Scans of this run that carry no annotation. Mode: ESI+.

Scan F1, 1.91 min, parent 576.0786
mz 287.9929 abund 100
mz 269.9824 abund 30
mz 227.9713 abund 14
mz 340.0241 abund 11
mz 322.0136 abund 9
mz 292.0028 abund 8
mz 304.0020 abund 8
mz 285.9928 abund 8
mz 55.9353 abund 6
mz 181.9660 abund 5
mz 183.9820 abund 5
mz 306.0029 abund 5
mz 310.0128 abund 5
mz 338.0095 abund 5

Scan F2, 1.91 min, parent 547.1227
mz 319.0395 abund 100
mz 337.0497 abund 68
mz 301.0282 abund 50
mz 355.0600 abund 31
mz 309.0549 abund 15
mz 373.0710 abund 15
mz 333.7924 abund 14
mz 199.0183 abund 13
mz 291.0435 abund 13
mz 333.7535 abund 12
mz 82.9386 abund 10
mz 227.0124 abund 9
mz 307.0398 abund 8
mz 127.0393 abund 7

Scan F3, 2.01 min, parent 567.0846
mz 357.0084 abund 100
mz 375.0194 abund 86
mz 338.9985 abund 72
mz 218.9768 abund 45
mz 393.0299 abund 23
mz 333.7469 abund 21
mz 331.0305 abund 14
mz 236.9870 abund 14
mz 295.0090 abund 13
mz 121.0286 abund 12
mz 278.9978 abund 11
mz 254.9970 abund 10
mz 313.0197 abund 9
mz 260.9885 abund 9

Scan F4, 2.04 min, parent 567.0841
mz 375.0197 abund 100
mz 357.0086 abund 93
mz 338.9991 abund 69
mz 218.9770 abund 50
mz 393.0279 abund 27
mz 236.9875 abund 23
mz 278.9974 abund 18
mz 331.0300 abund 17
mz 295.0084 abund 14
mz 313.0193 abund 13
mz 311.0027 abund 12
mz 254.9981 abund 12
mz 333.7490 abund 10
mz 420.9958 abund 8

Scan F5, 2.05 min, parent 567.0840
mz 357.0087 abund 100
mz 375.0190 abund 99
mz 338.9980 abund 70
mz 218.9770 abund 51
mz 393.0288 abund 27
mz 278.9981 abund 20
mz 313.0179 abund 19
mz 295.0085 abund 18
mz 236.9869 abund 16
mz 331.0306 abund 16
mz 329.0134 abund 14
mz 121.0290 abund 13
mz 333.7693 abund 13
mz 254.9974 abund 12

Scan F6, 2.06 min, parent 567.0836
mz 357.0084 abund 100
mz 375.0195 abund 87
mz 338.9976 abund 57
mz 218.9777 abund 45
mz 393.0292 abund 30
mz 236.9877 abund 21
mz 313.0186 abund 17
mz 295.0092 abund 16
mz 333.7794 abund 15
mz 278.9981 abund 14
mz 331.0288 abund 12
mz 254.9977 abund 12
mz 333.7422 abund 11
mz 329.0132 abund 11

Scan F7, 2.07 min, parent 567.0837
mz 357.0089 abund 100
mz 375.0191 abund 83
mz 338.9976 abund 52
mz 218.9775 abund 43
mz 393.0304 abund 18
mz 278.9988 abund 16
mz 331.0287 abund 15
mz 295.0089 abund 13
mz 333.7561 abund 13
mz 236.9878 abund 13
mz 313.0165 abund 12
mz 254.9984 abund 11
mz 121.0287 abund 11
mz 333.7921 abund 8

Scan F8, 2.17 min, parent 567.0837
mz 357.0084 abund 100
mz 375.0190 abund 75
mz 338.9987 abund 68
mz 218.9769 abund 44
mz 393.0302 abund 23
mz 236.9874 abund 23
mz 295.0083 abund 23
mz 333.7457 abund 16
mz 278.9991 abund 14
mz 311.0007 abund 12
mz 254.9978 abund 12
mz 313.0195 abund 11
mz 420.9996 abund 11
mz 121.0286 abund 10

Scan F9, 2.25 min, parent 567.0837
mz 357.0086 abund 100
mz 375.0192 abund 89
mz 338.9982 abund 64
mz 218.9771 abund 41
mz 393.0306 abund 25
mz 278.9980 abund 23
mz 236.9877 abund 18
mz 121.0286 abund 17
mz 295.0071 abund 16
mz 313.0169 abund 13
mz 331.0293 abund 11
mz 260.9879 abund 9
mz 254.9978 abund 9
mz 320.9881 abund 9

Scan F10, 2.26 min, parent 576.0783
mz 287.9928 abund 100
mz 269.9824 abund 32
mz 227.9716 abund 16
mz 340.0244 abund 13
mz 285.9924 abund 11
mz 292.0031 abund 10
mz 322.0134 abund 8
mz 338.0090 abund 7
mz 55.9353 abund 6
mz 251.9722 abund 6
mz 304.0023 abund 6
mz 306.0030 abund 6
mz 183.9817 abund 6
mz 319.9983 abund 6

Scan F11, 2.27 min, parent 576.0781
mz 287.9930 abund 100
mz 269.9824 abund 35
mz 340.0237 abund 19
mz 227.9715 abund 15
mz 285.9932 abund 11
mz 322.0143 abund 8
mz 319.9977 abund 7
mz 292.0045 abund 7
mz 366.0031 abund 7
mz 55.9352 abund 7
mz 333.7600 abund 6
mz 251.9717 abund 6
mz 402.0255 abund 6
mz 306.0039 abund 6

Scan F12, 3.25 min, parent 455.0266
mz 163.0392 abund 100
mz 409.0218 abund 15
mz 302.9935 abund 10
mz 330.9883 abund 10
mz 363.0137 abund 10
mz 164.0423 abund 10
mz 276.9754 abund 9
mz 326.9966 abund 6
mz 373.0002 abund 6
mz 252.9802 abund 4
mz 336.9763 abund 4
mz 134.9348 abund 4
mz 202.7963 abund 3
mz 132.1691 abund 3

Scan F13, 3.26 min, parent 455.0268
mz 163.0392 abund 100
mz 409.0206 abund 15
mz 333.6838 abund 13
mz 164.0426 abund 13
mz 330.9894 abund 13
mz 363.0125 abund 9
mz 420.9616 abund 7
mz 276.9782 abund 7
mz 302.9944 abund 6
mz 270.9807 abund 5
mz 226.7559 abund 5
mz 312.9779 abund 5
mz 158.9676 abund 4
mz 126.0270 abund 4

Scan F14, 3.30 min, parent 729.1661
mz 729.1639 abund 100
mz 163.0391 abund 34
mz 711.1536 abund 28
mz 683.1586 abund 10
mz 555.1127 abund 9
mz 374.0757 abund 8
mz 693.1458 abund 6
mz 164.0427 abund 5
mz 551.6257 abund 5
mz 537.1002 abund 4
mz 411.0612 abund 3
mz 665.1462 abund 3
mz 375.0779 abund 2
mz 585.1094 abund 2

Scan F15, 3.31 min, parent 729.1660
mz 729.1635 abund 100
mz 163.0392 abund 32
mz 711.1528 abund 28
mz 693.1397 abund 8
mz 683.1545 abund 7
mz 555.1104 abund 7
mz 164.0425 abund 6
mz 665.1507 abund 5
mz 585.1179 abund 5
mz 537.0992 abund 4
mz 374.0753 abund 4
mz 411.0574 abund 2
mz 586.1185 abund 2
mz 567.0973 abund 2

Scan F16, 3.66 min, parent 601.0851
mz 163.0392 abund 100
mz 409.0215 abund 76
mz 427.0341 abund 31
mz 391.0123 abund 14
mz 373.0014 abund 14
mz 302.9946 abund 14
mz 421.0428 abund 11
mz 363.0144 abund 10
mz 330.9905 abund 10
mz 326.9959 abund 10
mz 381.0267 abund 8
mz 348.9996 abund 8
mz 398.0435 abund 8
mz 82.9201 abund 8

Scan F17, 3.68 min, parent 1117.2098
mz 409.0221 abund 100
mz 163.0393 abund 38
mz 378.9901 abund 32
mz 763.1169 abund 29
mz 571.0555 abund 25
mz 410.0258 abund 12
mz 589.0630 abund 11
mz 391.0095 abund 11
mz 427.0319 abund 10
mz 302.9940 abund 7
mz 408.0150 abund 7
mz 411.0327 abund 7
mz 330.9914 abund 6
mz 583.0742 abund 6

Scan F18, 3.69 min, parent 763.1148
mz 163.0391 abund 100
mz 409.0216 abund 71
mz 378.9895 abund 26
mz 330.9896 abund 11
mz 302.9953 abund 10
mz 363.0171 abund 9
mz 391.0094 abund 9
mz 746.2340 abund 8
mz 164.0426 abund 8
mz 427.0305 abund 7
mz 373.0007 abund 6
mz 410.0272 abund 6
mz 82.9152 abund 5
mz 571.0473 abund 5

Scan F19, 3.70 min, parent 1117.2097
mz 409.0209 abund 100
mz 163.0389 abund 38
mz 378.9887 abund 32
mz 763.1141 abund 23
mz 571.0522 abund 17
mz 589.0657 abund 16
mz 410.0285 abund 12
mz 408.0156 abund 9
mz 526.0405 abund 8
mz 330.9910 abund 7
mz 427.0320 abund 7
mz 391.0097 abund 7
mz 377.9817 abund 7
mz 583.0757 abund 6

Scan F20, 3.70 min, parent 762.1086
mz 163.0392 abund 100
mz 409.0219 abund 37
mz 408.0111 abund 36
mz 410.0297 abund 35
mz 377.9817 abund 19
mz 328.0027 abund 16
mz 379.9992 abund 15
mz 364.0192 abund 14
mz 302.9958 abund 13
mz 343.9979 abund 12
mz 333.0268 abund 12
mz 526.0428 abund 12
mz 495.0556 abund 11
mz 390.0021 abund 11

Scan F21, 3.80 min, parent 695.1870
mz 158.9967 abund 100
mz 385.0810 abund 56
mz 177.0072 abund 55
mz 219.0179 abund 52
mz 367.0700 abund 45
mz 427.0910 abund 20
mz 98.9762 abund 8
mz 237.0286 abund 5
mz 695.1772 abund 4
mz 116.9861 abund 3
mz 487.1143 abund 3
mz 481.4823 abund 2

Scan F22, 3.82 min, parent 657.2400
mz 149.0600 abund 100
mz 107.0496 abund 43
mz 131.0493 abund 11
mz 145.0495 abund 6
mz 163.0599 abund 3
mz 127.0394 abund 3
mz 492.2616 abund 3
mz 631.9172 abund 3
mz 475.6823 abund 3
mz 85.0290 abund 2
mz 293.9358 abund 2
mz 325.1106 abund 2
mz 309.7571 abund 2

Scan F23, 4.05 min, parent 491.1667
mz 491.1618 abund 100
mz 205.0474 abund 22
mz 316.1417 abund 22
mz 266.0767 abund 13
mz 315.1339 abund 10
mz 299.0550 abund 4
mz 287.1387 abund 3
mz 431.1411 abund 3
mz 267.0832 abund 3
mz 333.6861 abund 1
mz 399.1038 abund 1
mz 163.0380 abund 1
mz 401.1196 abund 1
mz 488.0706 abund 1

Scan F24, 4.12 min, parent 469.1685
mz 469.1637 abund 100
mz 307.1154 abund 96
mz 185.0423 abund 26
mz 307.1500 abund 14
mz 277.1070 abund 8
mz 263.1235 abund 5
mz 147.0434 abund 4
mz 191.0805 abund 3
mz 325.1375 abund 3

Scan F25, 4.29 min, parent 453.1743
mz 453.1678 abund 100
mz 291.1253 abund 35
mz 333.6727 abund 8
mz 227.1645 abund 7
mz 228.1682 abund 5
mz 163.0404 abund 5
mz 147.0439 abund 4
mz 333.7072 abund 4
mz 135.1170 abund 4

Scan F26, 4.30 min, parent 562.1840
mz 147.0442 abund 100
mz 447.1539 abund 32
mz 400.1453 abund 13
mz 301.0962 abund 13
mz 319.1067 abund 13
mz 148.0475 abund 6
mz 399.1408 abund 4
mz 448.1584 abund 4
mz 119.0495 abund 3
mz 387.1331 abund 2

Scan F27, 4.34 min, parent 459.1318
mz 339.0891 abund 100
mz 297.0775 abund 32
mz 357.0995 abund 23
mz 351.0885 abund 17
mz 297.1680 abund 11
mz 441.1212 abund 11
mz 297.1326 abund 11
mz 381.1013 abund 7
mz 363.0890 abund 6
mz 174.9695 abund 6
mz 369.1004 abund 6
mz 302.0428 abund 5
mz 186.9693 abund 4
mz 315.0905 abund 4

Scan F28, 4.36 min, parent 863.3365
mz 459.1314 abund 100
mz 339.0891 abund 32
mz 357.0998 abund 15
mz 441.1216 abund 6
mz 369.1003 abund 5
mz 440.1113 abund 4
mz 207.9994 abund 4
mz 275.1066 abund 4
mz 642.0272 abund 4
mz 219.0023 abund 4
mz 338.8676 abund 4
mz 81.0740 abund 3

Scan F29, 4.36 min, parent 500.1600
mz 339.0892 abund 100
mz 459.1316 abund 94
mz 357.0994 abund 33
mz 351.0890 abund 20
mz 297.0789 abund 17
mz 369.0992 abund 10
mz 174.9685 abund 8
mz 381.1004 abund 7
mz 441.1207 abund 7
mz 393.0985 abund 6
mz 375.0909 abund 5
mz 366.0774 abund 4
mz 363.0887 abund 3
mz 399.1120 abund 3

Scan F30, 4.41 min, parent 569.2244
mz 211.0966 abund 100
mz 193.0863 abund 16
mz 205.0488 abund 4
mz 205.0869 abund 4
mz 151.0756 abund 3
mz 369.0349 abund 3
mz 219.0630 abund 3
mz 278.2177 abund 3

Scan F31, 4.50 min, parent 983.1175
mz 659.0118 abund 100
mz 416.9907 abund 32
mz 519.0224 abund 26
mz 440.9905 abund 11
mz 452.9904 abund 8
mz 374.9804 abund 8
mz 428.9921 abund 5
mz 658.0060 abund 4
mz 392.9916 abund 3
mz 447.0006 abund 2
mz 356.9733 abund 2
mz 459.0030 abund 2

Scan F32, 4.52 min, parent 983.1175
mz 659.0119 abund 100
mz 519.0230 abund 26
mz 416.9907 abund 23
mz 440.9902 abund 8
mz 374.9812 abund 7
mz 452.9883 abund 7
mz 658.0024 abund 4
mz 392.9896 abund 4
mz 428.9903 abund 4
mz 459.0013 abund 2

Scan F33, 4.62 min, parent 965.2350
mz 303.0502 abund 100
mz 147.0443 abund 26
mz 163.0389 abund 15
mz 333.6848 abund 4
mz 333.7191 abund 4
mz 281.0848 abund 3
mz 175.0603 abund 3
mz 333.7588 abund 3
mz 769.8495 abund 3
mz 713.5591 abund 3
mz 157.0502 abund 3
mz 82.9431 abund 3
mz 115.0567 abund 3
mz 127.9170 abund 2

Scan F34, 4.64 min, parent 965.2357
mz 303.0502 abund 100
mz 147.0443 abund 30
mz 163.0393 abund 17
mz 333.6981 abund 5
mz 746.5170 abund 3
mz 309.0996 abund 3
mz 109.0297 abund 2
mz 432.0078 abund 2

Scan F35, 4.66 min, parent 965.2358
mz 303.0501 abund 100
mz 147.0443 abund 36
mz 163.0391 abund 18
mz 309.0984 abund 6

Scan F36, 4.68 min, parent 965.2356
mz 303.0502 abund 100
mz 147.0443 abund 36
mz 163.0392 abund 19
mz 309.0981 abund 7

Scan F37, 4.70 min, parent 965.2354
mz 303.0501 abund 100
mz 147.0442 abund 37
mz 163.0391 abund 19
mz 309.0977 abund 6

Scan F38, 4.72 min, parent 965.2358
mz 303.0501 abund 100
mz 147.0442 abund 34
mz 163.0391 abund 18
mz 309.0992 abund 6

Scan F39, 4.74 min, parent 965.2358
mz 303.0502 abund 100
mz 147.0442 abund 33
mz 163.0392 abund 17
mz 309.1000 abund 4

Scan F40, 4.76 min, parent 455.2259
mz 455.2294 abund 100
mz 337.1624 abund 27
mz 385.1833 abund 10
mz 141.0523 abund 4
mz 277.1782 abund 4
mz 275.1633 abund 1
mz 203.0539 abund 1
mz 201.0390 abund 1
mz 293.1380 abund 1

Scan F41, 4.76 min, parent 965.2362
mz 303.0503 abund 100
mz 147.0443 abund 29
mz 163.0393 abund 16
mz 309.0984 abund 5

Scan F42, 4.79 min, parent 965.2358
mz 303.0502 abund 100
mz 147.0443 abund 30
mz 163.0392 abund 17
mz 309.0965 abund 3

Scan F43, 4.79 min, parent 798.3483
mz 426.1339 abund 100
mz 324.1023 abund 78
mz 300.1022 abund 75
mz 360.1018 abund 46
mz 281.0833 abund 39
mz 408.1227 abund 35
mz 350.1176 abund 27
mz 337.1101 abund 18
mz 296.0711 abund 17
mz 378.1126 abund 13
mz 348.1009 abund 13
mz 335.0945 abund 10
mz 427.1406 abund 10
mz 264.0816 abund 8

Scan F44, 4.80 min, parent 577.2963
mz 392.1956 abund 100
mz 391.1880 abund 98
mz 311.1693 abund 31
mz 391.6896 abund 26
mz 392.6973 abund 21
mz 310.1618 abund 19
mz 301.1560 abund 13
mz 411.1692 abund 13
mz 296.1200 abund 11
mz 311.6705 abund 6
mz 332.1748 abund 5
mz 211.1694 abund 5
mz 215.0936 abund 4
mz 193.1586 abund 4

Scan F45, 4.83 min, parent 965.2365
mz 303.0504 abund 100
mz 147.0444 abund 27
mz 163.0391 abund 15
mz 309.0982 abund 4

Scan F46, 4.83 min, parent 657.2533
mz 657.2517 abund 100
mz 205.0480 abund 21
mz 163.0395 abund 12
mz 333.7132 abund 10
mz 147.0445 abund 8
mz 445.1462 abund 7
mz 333.7498 abund 6
mz 333.6798 abund 5
mz 429.1495 abund 5
mz 517.4047 abund 4
mz 459.6528 abund 4
mz 578.6319 abund 4
mz 443.7362 abund 4

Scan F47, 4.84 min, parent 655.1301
mz 163.0393 abund 100
mz 273.0388 abund 13
mz 463.0659 abund 12
mz 481.0762 abund 12
mz 301.0344 abund 10
mz 302.0416 abund 10
mz 655.1365 abund 5
mz 303.0487 abund 5
mz 435.0742 abund 5
mz 415.1380 abund 4
mz 421.0552 abund 4
mz 232.0700 abund 4
mz 313.0355 abund 4
mz 219.0639 abund 3

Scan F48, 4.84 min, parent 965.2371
mz 303.0502 abund 100
mz 147.0441 abund 36
mz 163.0392 abund 19
mz 309.0977 abund 6
mz 745.3888 abund 3
mz 610.0075 abund 2
mz 292.2296 abund 2
mz 459.7044 abund 2
mz 472.9276 abund 2
mz 129.0547 abund 2
mz 259.2886 abund 2
mz 826.3022 abund 2

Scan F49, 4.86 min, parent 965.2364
mz 303.0503 abund 100
mz 147.0442 abund 35
mz 163.0392 abund 17
mz 309.0958 abund 5
mz 483.1262 abund 3
mz 673.9097 abund 3
mz 175.0604 abund 2
mz 139.0396 abund 2

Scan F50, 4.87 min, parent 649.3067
mz 325.1987 abund 100
mz 487.2520 abund 92
mz 649.3055 abund 61
mz 325.1629 abund 7
mz 457.5387 abund 5
mz 106.9166 abund 5
mz 431.2069 abund 4
mz 108.9366 abund 4
mz 50.0727 abund 3

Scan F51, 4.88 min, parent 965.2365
mz 303.0502 abund 100
mz 147.0441 abund 35
mz 163.0392 abund 14
mz 747.5625 abund 4
mz 309.0981 abund 4
mz 702.9313 abund 3
mz 157.0504 abund 3
mz 533.8132 abund 3
mz 490.2251 abund 2
mz 139.0389 abund 2
mz 533.1144 abund 2

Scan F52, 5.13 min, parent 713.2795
mz 713.2783 abund 100
mz 205.0471 abund 32
mz 425.1573 abund 15
mz 333.7208 abund 10
mz 293.0985 abund 8
mz 638.2302 abund 7
mz 333.7574 abund 7
mz 307.1154 abund 6
mz 670.3392 abund 5
mz 412.1482 abund 5
mz 467.1006 abund 4
mz 544.3524 abund 4
mz 399.4299 abund 4
mz 121.1048 abund 4

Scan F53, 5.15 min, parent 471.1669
mz 401.1259 abund 100
mz 293.0840 abund 20
mz 239.0731 abund 19
mz 281.0840 abund 18
mz 257.0834 abund 17
mz 383.1156 abund 16
mz 234.9903 abund 11
mz 174.9696 abund 9
mz 299.0937 abund 9
mz 167.0710 abund 8
mz 309.1141 abund 8
mz 311.0948 abund 7
mz 365.1052 abund 6
mz 343.0789 abund 4

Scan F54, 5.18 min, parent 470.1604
mz 400.1186 abund 100
mz 342.0761 abund 47
mz 305.0316 abund 37
mz 109.1014 abund 32
mz 288.0301 abund 17
mz 55.9353 abund 14
mz 215.9718 abund 13
mz 298.0871 abund 13
mz 382.1079 abund 12
mz 324.0649 abund 11
mz 238.0652 abund 11
mz 312.0654 abund 11
mz 233.9824 abund 11
mz 187.9776 abund 10

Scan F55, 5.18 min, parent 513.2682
mz 513.2681 abund 100
mz 351.2143 abund 69
mz 321.0400 abund 19
mz 427.1428 abund 7
mz 339.0498 abund 6
mz 408.7063 abund 3
mz 479.0203 abund 2
mz 189.1470 abund 2
mz 317.9850 abund 2
mz 247.8808 abund 2
mz 220.1032 abund 2
mz 111.9228 abund 2
mz 124.8599 abund 2

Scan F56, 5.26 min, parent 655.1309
mz 163.0392 abund 100
mz 273.0395 abund 25
mz 301.0349 abund 18
mz 333.7551 abund 5
mz 463.0655 abund 3
mz 302.0426 abund 2

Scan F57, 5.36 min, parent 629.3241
mz 271.1219 abund 100
mz 253.1113 abund 57
mz 415.1645 abund 48
mz 467.2684 abund 40
mz 313.1313 abund 5
mz 295.1214 abund 4
mz 294.1375 abund 4
mz 289.1331 abund 4

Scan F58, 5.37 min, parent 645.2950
mz 269.0840 abund 100
mz 287.0945 abund 20
mz 333.7391 abund 11
mz 333.7730 abund 10
mz 251.0728 abund 10
mz 310.1096 abund 6
mz 163.9618 abund 6
mz 431.1363 abund 6
mz 381.8456 abund 6
mz 161.1559 abund 5
mz 139.0205 abund 5
mz 59.9886 abund 5

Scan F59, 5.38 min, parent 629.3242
mz 415.1642 abund 100
mz 271.1218 abund 23
mz 253.1117 abund 12
mz 467.2682 abund 5
mz 568.1771 abund 4
mz 115.0634 abund 3
mz 205.2145 abund 3
mz 88.9276 abund 3
mz 91.0647 abund 2

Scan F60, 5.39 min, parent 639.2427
mz 639.2380 abund 100
mz 412.1500 abund 18
mz 211.1333 abund 15
mz 193.1219 abund 11
mz 477.2862 abund 10
mz 267.1591 abund 9
mz 459.2744 abund 7
mz 399.2530 abund 7
mz 394.1310 abund 7
mz 163.0394 abund 7
mz 252.1289 abund 6
mz 191.9433 abund 6
mz 76.9558 abund 5
mz 399.1223 abund 5

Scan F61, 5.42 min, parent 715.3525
mz 715.3535 abund 100
mz 469.2057 abund 18
mz 333.7484 abund 14
mz 333.7887 abund 13
mz 487.2143 abund 9
mz 183.8663 abund 6
mz 634.1553 abund 5
mz 100.1314 abund 5
mz 82.9054 abund 5
mz 126.9503 abund 5

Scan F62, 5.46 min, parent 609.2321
mz 609.2305 abund 100
mz 412.1512 abund 13
mz 382.2347 abund 7
mz 523.3478 abund 7

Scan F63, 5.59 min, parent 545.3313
mz 383.2769 abund 100
mz 545.3308 abund 94
mz 333.7963 abund 10
mz 365.2677 abund 8
mz 333.8365 abund 6
mz 532.9179 abund 4
mz 82.9474 abund 3
mz 97.9987 abund 3
mz 69.9617 abund 3

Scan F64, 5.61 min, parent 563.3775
mz 207.0992 abund 100
mz 177.0885 abund 97
mz 253.1405 abund 80
mz 223.1305 abund 58
mz 283.1517 abund 25
mz 335.2017 abund 24
mz 383.2234 abund 16
mz 329.1942 abund 11
mz 365.2134 abund 10
mz 299.1834 abund 7
mz 491.2556 abund 7
mz 193.1179 abund 6
mz 223.2592 abund 6
mz 333.6927 abund 6

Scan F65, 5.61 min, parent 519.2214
mz 519.2206 abund 100
mz 205.0476 abund 19
mz 266.0759 abund 18
mz 299.0602 abund 4
mz 267.0849 abund 2
mz 167.0555 abund 2
mz 91.0577 abund 2
mz 203.0677 abund 1
mz 303.0508 abund 1
mz 489.2053 abund 1
mz 370.9715 abund 1
mz 137.0584 abund 1
mz 427.2921 abund 1
mz 432.1911 abund 1

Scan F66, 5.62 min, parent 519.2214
mz 519.2208 abund 100
mz 266.0761 abund 20
mz 205.0474 abund 19
mz 267.0846 abund 3
mz 299.0620 abund 2
mz 279.0853 abund 1
mz 489.2104 abund 1
mz 304.0518 abund 1
mz 314.6667 abund 1
mz 303.0485 abund 1
mz 358.8135 abund 1
mz 349.1760 abund 1
mz 266.8267 abund 1
mz 203.0679 abund 1

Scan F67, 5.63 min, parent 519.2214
mz 519.2206 abund 100
mz 205.0472 abund 18
mz 266.0764 abund 16
mz 333.7264 abund 4
mz 299.0616 abund 4
mz 167.0556 abund 3
mz 267.0836 abund 2
mz 415.1349 abund 2
mz 333.7689 abund 2
mz 271.0347 abund 2
mz 420.9749 abund 1
mz 187.7739 abund 1
mz 91.0579 abund 1
mz 302.8543 abund 1

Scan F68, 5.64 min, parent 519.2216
mz 519.2203 abund 100
mz 205.0480 abund 19
mz 266.0765 abund 18
mz 333.7788 abund 18
mz 299.0627 abund 17
mz 333.8190 abund 12
mz 271.0854 abund 7
mz 267.2964 abund 7
mz 318.3671 abund 6
mz 172.9367 abund 6

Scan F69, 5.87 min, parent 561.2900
mz 561.2889 abund 100
mz 333.8538 abund 17
mz 487.2144 abund 10
mz 333.8134 abund 10
mz 271.1146 abund 4
mz 559.2616 abund 4
mz 168.0346 abund 4
mz 167.0304 abund 4
mz 123.0610 abund 4
mz 149.9013 abund 4

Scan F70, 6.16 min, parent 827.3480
mz 827.3467 abund 100
mz 333.8883 abund 24
mz 333.8474 abund 13
mz 746.2343 abund 11
mz 487.9394 abund 7
mz 259.1546 abund 6
mz 276.7328 abund 6
mz 176.1259 abund 6
mz 81.9210 abund 6
mz 206.9777 abund 6
mz 123.1364 abund 6
mz 239.1614 abund 5

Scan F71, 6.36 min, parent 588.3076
mz 184.0736 abund 100
mz 104.1075 abund 79
mz 588.3054 abund 32
mz 333.8604 abund 12
mz 534.3187 abund 8
mz 82.9433 abund 5
mz 205.1660 abund 5
mz 547.9545 abund 5
mz 402.4924 abund 5
mz 404.3364 abund 4
mz 270.2014 abund 4
mz 353.9397 abund 4
mz 209.8806 abund 4
mz 253.9116 abund 4

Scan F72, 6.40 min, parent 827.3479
mz 827.3455 abund 100
mz 333.8867 abund 21
mz 574.2034 abund 17
mz 670.3473 abund 9
mz 575.2081 abund 9
mz 746.2997 abund 8
mz 535.1183 abund 7
mz 395.1533 abund 7
mz 262.9879 abund 6
mz 190.1028 abund 6
mz 584.1088 abund 6
mz 130.1007 abund 6
mz 333.9741 abund 5
mz 127.9464 abund 5

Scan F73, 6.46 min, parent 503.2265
mz 503.2258 abund 100
mz 250.0812 abund 33
mz 333.8643 abund 11
mz 271.1238 abund 5
mz 189.0527 abund 4
mz 299.0604 abund 4
mz 403.1748 abund 4
mz 263.9015 abund 3
mz 197.9852 abund 3
mz 164.8421 abund 3
mz 119.1551 abund 3
mz 55.9994 abund 2

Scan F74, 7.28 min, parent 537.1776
mz 353.1353 abund 100
mz 383.1475 abund 41
mz 185.0574 abund 25
mz 203.0679 abund 20
mz 457.2201 abund 12
mz 433.0966 abund 11
mz 202.0599 abund 9
mz 365.1365 abund 8
mz 184.0733 abund 7
mz 463.2028 abund 7
mz 186.0659 abund 6
mz 163.0753 abund 6
mz 197.8001 abund 5
mz 335.1227 abund 5

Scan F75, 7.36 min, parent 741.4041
mz 741.4044 abund 100
mz 543.2765 abund 25
mz 439.1939 abund 14
mz 424.9950 abund 8
mz 613.0042 abund 7
mz 130.9440 abund 7
mz 177.8660 abund 7
mz 85.8918 abund 6

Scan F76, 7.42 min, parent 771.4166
mz 771.4133 abund 100
mz 163.0393 abund 16
mz 147.0439 abund 13
mz 164.0417 abund 13
mz 184.0726 abund 6
mz 545.3715 abund 6
mz 706.5275 abund 6
mz 141.8288 abund 5
mz 173.0448 abund 5
mz 120.9592 abund 4
mz 84.0589 abund 4

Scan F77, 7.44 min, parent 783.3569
mz 783.3551 abund 100
mz 184.0735 abund 56
mz 205.0473 abund 49
mz 261.1095 abund 22
mz 185.0764 abund 7
mz 530.2144 abund 7
mz 729.6339 abund 6
mz 747.4520 abund 5
mz 602.2781 abund 5
mz 456.6658 abund 5
mz 557.0446 abund 4
mz 438.1483 abund 4
mz 276.2554 abund 4
mz 297.8112 abund 4

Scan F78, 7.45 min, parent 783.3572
mz 184.0734 abund 100
mz 783.3575 abund 26
mz 205.0479 abund 17
mz 703.5057 abund 8
mz 365.8956 abund 8
mz 169.8557 abund 7
mz 214.2659 abund 7
mz 396.1572 abund 7

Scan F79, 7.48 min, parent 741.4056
mz 741.4038 abund 100
mz 439.1931 abund 15
mz 543.2753 abund 11
mz 667.3292 abund 7
mz 229.1434 abund 4
mz 734.1029 abund 4
mz 580.2693 abund 3
mz 173.0441 abund 3
mz 561.2905 abund 3
mz 325.2004 abund 3
mz 518.4016 abund 2
mz 109.1019 abund 2
mz 86.8880 abund 2
mz 395.6790 abund 2

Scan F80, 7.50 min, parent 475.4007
mz 475.4000 abund 100
mz 171.0140 abund 75
mz 239.1128 abund 45
mz 391.3052 abund 39
mz 223.1173 abund 15
mz 457.2552 abund 13
mz 153.0033 abund 12
mz 333.9113 abund 12
mz 155.0191 abund 11
mz 243.0680 abund 10
mz 383.2211 abund 10
mz 333.8784 abund 10
mz 194.0298 abund 7
mz 432.9318 abund 6

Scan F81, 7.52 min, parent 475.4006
mz 475.3998 abund 100
mz 171.0143 abund 79
mz 239.1136 abund 48
mz 391.3058 abund 28
mz 223.1177 abund 18
mz 383.2211 abund 15
mz 457.2572 abund 14
mz 155.0194 abund 12
mz 153.0033 abund 10
mz 221.1036 abund 7
mz 428.8113 abund 6
mz 351.1558 abund 6
mz 105.0340 abund 5
mz 236.8250 abund 5

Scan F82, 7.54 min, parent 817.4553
mz 817.4600 abund 100
mz 501.2314 abund 13
mz 557.2930 abund 11
mz 637.5939 abund 6
mz 543.2796 abund 5
mz 161.1953 abund 5
mz 162.0642 abund 5
mz 74.9413 abund 4
mz 77.0135 abund 4

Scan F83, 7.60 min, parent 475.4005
mz 475.4008 abund 100
mz 171.0141 abund 78
mz 239.1128 abund 48
mz 391.3063 abund 30
mz 118.0504 abund 19
mz 223.1180 abund 18
mz 153.0037 abund 13
mz 155.0195 abund 12
mz 383.2225 abund 12
mz 457.3927 abund 8
mz 191.1062 abund 6
mz 457.2570 abund 6
mz 221.1028 abund 5
mz 195.1160 abund 5

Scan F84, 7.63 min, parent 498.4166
mz 171.0141 abund 100
mz 239.1130 abund 38
mz 475.4001 abund 30
mz 391.3060 abund 19
mz 155.0191 abund 18
mz 153.0035 abund 17
mz 223.1181 abund 16
mz 221.1025 abund 7
mz 194.0304 abund 4
mz 407.3013 abund 3
mz 137.0089 abund 2
mz 457.3885 abund 2

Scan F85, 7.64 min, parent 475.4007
mz 171.0141 abund 100
mz 475.4005 abund 62
mz 239.1129 abund 38
mz 391.3054 abund 23
mz 153.0040 abund 21
mz 155.0189 abund 17
mz 223.1187 abund 14
mz 383.2241 abund 9
mz 227.1276 abund 6
mz 457.2573 abund 6
mz 194.0300 abund 5
mz 366.9764 abund 4
mz 221.1031 abund 4
mz 105.0341 abund 4

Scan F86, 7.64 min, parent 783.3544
mz 783.3542 abund 100
mz 184.0734 abund 62
mz 261.1099 abund 61
mz 205.0477 abund 32
mz 185.0769 abund 10
mz 586.2742 abund 10
mz 333.8890 abund 4
mz 401.1172 abund 4
mz 262.1130 abund 3
mz 670.3422 abund 3
mz 746.4274 abund 3
mz 206.0510 abund 3
mz 69.0454 abund 3
mz 607.6436 abund 2

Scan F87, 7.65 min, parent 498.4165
mz 171.0141 abund 100
mz 475.4002 abund 33
mz 239.1131 abund 32
mz 391.3058 abund 19
mz 153.0035 abund 18
mz 155.0191 abund 17
mz 223.1181 abund 14
mz 221.1024 abund 6
mz 194.0300 abund 5
mz 407.3006 abund 3
mz 137.0088 abund 2
mz 457.3885 abund 2

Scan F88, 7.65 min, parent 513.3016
mz 347.1802 abund 100
mz 465.2800 abund 46
mz 261.1071 abund 21
mz 409.2172 abund 15
mz 451.2638 abund 14
mz 365.1927 abund 5
mz 303.1548 abund 4
mz 513.2979 abund 2

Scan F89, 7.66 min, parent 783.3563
mz 783.3533 abund 100
mz 184.0736 abund 75
mz 261.1098 abund 61
mz 205.0473 abund 29
mz 185.0760 abund 10
mz 586.2709 abund 8
mz 206.0500 abund 4
mz 557.2908 abund 4
mz 359.7961 abund 3
mz 319.0736 abund 3
mz 69.0453 abund 3
mz 579.5931 abund 3
mz 243.1556 abund 2
mz 150.8793 abund 2

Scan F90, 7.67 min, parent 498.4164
mz 171.0141 abund 100
mz 239.1131 abund 37
mz 475.4002 abund 36
mz 391.3059 abund 21
mz 155.0191 abund 18
mz 153.0035 abund 17
mz 223.1181 abund 15
mz 221.1026 abund 7
mz 194.0302 abund 4
mz 407.3009 abund 3
mz 137.0084 abund 2
mz 457.3867 abund 2
mz 262.1294 abund 2

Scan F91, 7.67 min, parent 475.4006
mz 171.0142 abund 100
mz 475.4006 abund 52
mz 239.1127 abund 33
mz 391.3057 abund 26
mz 155.0189 abund 17
mz 153.0037 abund 16
mz 223.1175 abund 15
mz 457.2586 abund 7
mz 135.0810 abund 7
mz 194.0301 abund 6
mz 221.1020 abund 6
mz 383.2204 abund 5
mz 81.0344 abund 5
mz 177.0890 abund 4

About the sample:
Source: Hypericum kalmianum
MS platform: Orbitrap Fusion
Run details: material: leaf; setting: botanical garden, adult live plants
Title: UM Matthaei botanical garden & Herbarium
